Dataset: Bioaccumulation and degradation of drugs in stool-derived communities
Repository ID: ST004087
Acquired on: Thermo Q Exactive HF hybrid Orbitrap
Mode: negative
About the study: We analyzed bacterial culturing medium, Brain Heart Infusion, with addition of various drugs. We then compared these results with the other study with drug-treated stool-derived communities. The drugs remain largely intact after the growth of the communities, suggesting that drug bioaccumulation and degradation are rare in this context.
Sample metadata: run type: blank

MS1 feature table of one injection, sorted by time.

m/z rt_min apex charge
200.8804 3.08 2.6e4 -
232.9220 3.08 2.5e4 -
174.9879 3.08 2.4e4 -
101.9405 3.08 2.2e4 -
216.9093 3.08 2.4e5 -
194.9275 3.08 1.2e5 -
164.9470 3.08 1.2e5 -
98.9550 3.08 1.1e5 -
216.9186 3.08 1.0e5 -
181.9372 3.08 8.4e4 -
111.0080 3.08 6.5e4 -
194.9365 3.08 4.8e4 -
332.8598 3.08 4.7e4 -
316.8439 3.08 4.4e4 -
152.8943 3.08 4.1e4 -
310.9692 3.08 4.0e4 -
154.9181 3.08 3.4e4 -
266.8729 3.08 3.4e4 -
241.9134 3.08 3.2e4 -
188.9414 3.08 3.1e4 -
237.8878 3.08 3.1e4 -
130.9357 3.08 3.0e4 -
119.9068 3.08 3.0e4 -
255.8222 3.08 2.6e4 -
226.9179 3.08 2.5e4 -
257.8192 3.08 2.5e4 -
317.8301 3.08 2.5e4 -
98.9635 3.08 2.4e4 -
355.0200 3.08 2.1e4 -
268.8684 3.08 2.1e4 -
288.9870 3.08 2.1e4 -
264.8724 3.09 1.3e5 -
159.9785 3.09 7.8e4 -
342.8148 3.09 3.2e4 -
157.0694 3.09 2.3e4 -
238.9007 3.09 2.1e4 -
145.9410 3.09 4.6e4 -
294.9534 3.09 2.5e4 -
175.9682 3.10 3.4e4 -
132.8671 3.11 1.7e5 -
210.9497 3.11 3.2e4 -
119.0535 3.11 2.4e4 -
227.1399 3.11 2.3e4 -
160.9755 3.12 7.3e4 -
354.8914 3.12 4.9e4 -
342.8247 3.12 5.1e4 -
486.7663 3.12 2.5e4 -
92.9191 3.12 2.3e4 -
134.8644 3.12 1.1e5 -
338.8592 3.12 8.7e4 -
164.0338 3.12 2.2e4 -
180.8991 3.13 2.0e5 -
304.9085 3.13 9.2e4 1
136.9090 3.13 8.7e4 -
160.8414 3.13 7.4e4 -
340.8361 3.13 7.3e4 -
163.9282 3.13 5.3e4 -
618.6720 3.13 2.8e4 -
233.9704 3.13 2.8e4 -
109.0399 3.13 2.2e4 -
417.8546 3.13 2.1e4 -
239.9029 3.13 1.1e5 1
348.8594 3.13 8.0e4 -
136.8623 3.13 5.2e4 -
210.8837 3.13 4.7e4 -
334.8633 3.13 3.6e4 -
340.8545 3.13 3.0e4 -
123.9012 3.13 2.6e4 -
216.8767 3.13 2.3e4 -
386.8415 3.14 1.6e5 1
349.8679 3.14 4.7e4 -
482.7895 3.14 3.6e4 -
152.9039 3.14 3.6e4 -
353.8489 3.14 2.6e4 -
326.9034 3.15 1.8e5 1
187.8605 3.15 1.4e5 -
197.8895 3.15 1.0e5 -
144.9426 3.15 9.9e4 -
335.8912 3.15 7.5e4 -
472.8338 3.15 5.5e4 -
111.0079 3.15 5.4e4 -
290.8539 3.15 4.3e4 -
103.9194 3.15 4.1e4 -
238.8581 3.15 3.2e4 -
147.9383 3.15 3.2e4 -
212.8815 3.15 3.0e4 -
307.8560 3.15 2.2e4 -
188.9327 3.15 1.6e5 -
182.8961 3.15 7.4e4 -
170.8702 3.15 6.9e4 -
128.8773 3.15 3.2e4 -
199.8864 3.15 2.9e4 -
112.9908 3.16 5.1e4 -
339.8382 3.16 3.4e4 -
130.9829 3.16 3.4e4 -
256.9205 3.16 3.2e4 -
384.8456 3.16 3.1e4 -
138.9061 3.16 2.7e4 -
186.8651 3.16 2.2e4 -
376.8124 3.16 2.1e4 -
